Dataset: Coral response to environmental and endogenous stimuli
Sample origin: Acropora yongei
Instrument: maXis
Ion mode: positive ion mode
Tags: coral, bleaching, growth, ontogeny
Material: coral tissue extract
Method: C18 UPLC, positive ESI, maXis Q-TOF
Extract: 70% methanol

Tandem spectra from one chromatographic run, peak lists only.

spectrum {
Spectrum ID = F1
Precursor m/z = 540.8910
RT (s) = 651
x=90.980 y=15; x=129.984 y=17; x=132.985 y=15; x=133.987 y=15; x=135.007 y=15; x=153.011 y=12; x=158.962 y=28; x=174.946 y=13
x=197.085 y=14; x=197.977 y=14; x=200.952 y=100; x=226.951 y=27; x=252.875 y=12; x=286.293 y=13; x=323.153 y=11; x=361.082 y=11
x=446.902 y=12; x=502.500 y=15; x=537.609 y=14; x=538.310 y=14; x=538.634 y=16; x=539.352 y=16
}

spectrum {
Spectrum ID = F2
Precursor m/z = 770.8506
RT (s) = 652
x=135.008 y=9; x=150.123 y=8; x=158.966 y=25; x=225.073 y=7; x=226.952 y=100; x=226.985 y=10; x=227.949 y=13; x=228.953 y=8
x=294.944 y=9; x=307.968 y=7; x=362.930 y=30; x=363.920 y=10; x=369.161 y=9; x=383.885 y=8; x=388.861 y=8; x=410.854 y=8
x=415.165 y=9; x=427.831 y=8; x=430.919 y=22; x=431.916 y=18; x=518.918 y=8; x=582.880 y=8
}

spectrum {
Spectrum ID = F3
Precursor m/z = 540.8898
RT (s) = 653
x=132.992 y=17; x=135.006 y=14; x=158.965 y=29; x=184.891 y=17; x=197.978 y=14; x=200.953 y=100; x=200.980 y=18; x=209.072 y=15
x=216.923 y=15; x=265.966 y=15; x=294.945 y=13; x=303.164 y=17; x=335.188 y=15; x=336.929 y=13; x=340.177 y=16; x=458.378 y=14
x=470.334 y=13; x=538.655 y=14; x=539.131 y=13; x=539.200 y=14; x=539.274 y=14; x=539.348 y=16
}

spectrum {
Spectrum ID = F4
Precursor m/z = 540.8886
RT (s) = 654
x=129.987 y=18; x=135.002 y=29; x=158.964 y=10; x=184.979 y=14; x=197.971 y=18; x=200.951 y=100; x=208.107 y=15; x=211.945 y=10
x=222.127 y=13; x=226.954 y=11; x=244.961 y=16; x=265.960 y=10; x=270.971 y=12; x=301.092 y=13; x=354.897 y=12; x=362.136 y=12
x=362.939 y=15; x=371.186 y=12; x=390.153 y=15; x=412.784 y=15; x=492.542 y=11; x=537.616 y=12
}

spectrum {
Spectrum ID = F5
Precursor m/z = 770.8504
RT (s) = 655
x=158.965 y=28; x=213.940 y=9; x=226.953 y=100; x=294.938 y=22; x=296.872 y=9; x=296.999 y=10; x=311.926 y=9; x=336.935 y=10
x=362.925 y=61; x=367.174 y=10; x=379.909 y=10; x=430.913 y=22; x=433.868 y=10; x=447.896 y=10; x=495.552 y=9; x=498.889 y=10
x=522.349 y=9; x=552.781 y=9; x=566.832 y=9; x=575.450 y=12; x=703.568 y=9; x=756.514 y=9
}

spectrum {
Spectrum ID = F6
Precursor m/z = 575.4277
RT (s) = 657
x=132.994 y=2; x=153.053 y=2; x=182.050 y=2; x=216.931 y=2; x=218.914 y=2; x=243.939 y=2; x=300.124 y=2; x=301.177 y=2
x=307.213 y=2; x=315.143 y=2; x=351.172 y=2; x=371.246 y=2; x=394.891 y=2; x=416.880 y=2; x=463.301 y=18; x=464.302 y=9
x=465.319 y=2; x=507.590 y=2; x=514.889 y=2; x=519.264 y=2; x=552.617 y=2; x=575.427 y=100
}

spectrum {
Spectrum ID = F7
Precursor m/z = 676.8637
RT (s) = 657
x=158.968 y=21; x=200.953 y=60; x=216.916 y=15; x=227.954 y=20; x=249.155 y=17; x=265.960 y=31; x=266.979 y=20; x=270.983 y=23
x=294.942 y=20; x=336.926 y=100; x=337.928 y=19; x=379.292 y=16; x=381.299 y=17; x=401.942 y=33; x=404.912 y=61; x=405.312 y=17
x=430.897 y=20; x=435.175 y=18; x=472.895 y=23; x=472.995 y=18; x=585.928 y=16; x=634.871 y=17
}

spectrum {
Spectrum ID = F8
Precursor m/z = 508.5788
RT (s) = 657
x=158.960 y=9; x=216.919 y=9; x=217.154 y=8; x=226.955 y=7; x=239.136 y=10; x=240.190 y=7; x=245.150 y=10; x=332.213 y=10
x=357.138 y=12; x=371.160 y=8; x=372.183 y=7; x=373.168 y=7; x=382.298 y=11; x=395.164 y=11; x=403.331 y=8; x=442.307 y=9
x=466.864 y=10; x=492.509 y=11; x=503.264 y=9; x=505.351 y=7; x=506.555 y=13; x=508.580 y=100
}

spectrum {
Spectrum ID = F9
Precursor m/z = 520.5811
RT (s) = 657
x=181.079 y=18; x=186.916 y=14; x=200.951 y=14; x=216.918 y=15; x=218.914 y=16; x=243.939 y=12; x=263.130 y=11; x=270.312 y=25
x=271.332 y=15; x=316.268 y=12; x=353.121 y=15; x=361.234 y=14; x=385.167 y=12; x=452.282 y=19; x=459.271 y=12; x=460.279 y=13
x=461.274 y=15; x=477.807 y=14; x=505.369 y=11; x=518.390 y=22; x=518.582 y=14; x=520.581 y=100
}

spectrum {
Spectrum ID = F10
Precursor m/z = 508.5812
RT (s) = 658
x=107.966 y=10; x=109.889 y=6; x=128.953 y=7; x=138.026 y=7; x=158.961 y=9; x=175.955 y=10; x=226.867 y=8; x=226.942 y=9
x=229.232 y=6; x=237.118 y=7; x=243.936 y=8; x=243.973 y=6; x=256.263 y=8; x=256.288 y=9; x=282.317 y=9; x=292.199 y=8
x=295.146 y=6; x=353.158 y=8; x=492.248 y=7; x=506.336 y=9; x=506.555 y=7; x=508.580 y=100
}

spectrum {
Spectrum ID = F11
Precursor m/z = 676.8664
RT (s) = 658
x=151.128 y=12; x=200.954 y=100; x=226.950 y=31; x=228.967 y=11; x=242.933 y=12; x=265.965 y=11; x=268.932 y=13; x=291.193 y=15
x=317.089 y=13; x=329.094 y=14; x=336.927 y=27; x=338.939 y=17; x=368.899 y=12; x=404.932 y=15; x=448.915 y=12; x=467.260 y=14
x=516.882 y=13; x=524.831 y=12; x=609.402 y=16; x=614.512 y=14; x=639.562 y=16; x=646.385 y=15
}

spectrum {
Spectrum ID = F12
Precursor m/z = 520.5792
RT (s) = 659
x=158.960 y=25; x=180.991 y=13; x=190.923 y=11; x=200.942 y=11; x=216.919 y=13; x=226.953 y=15; x=235.137 y=12; x=236.133 y=22
x=238.112 y=12; x=250.955 y=11; x=270.326 y=20; x=317.915 y=10; x=319.180 y=11; x=320.148 y=10; x=374.274 y=13; x=405.172 y=11
x=449.261 y=13; x=517.452 y=14; x=518.323 y=16; x=518.362 y=13; x=518.526 y=13; x=520.581 y=100
}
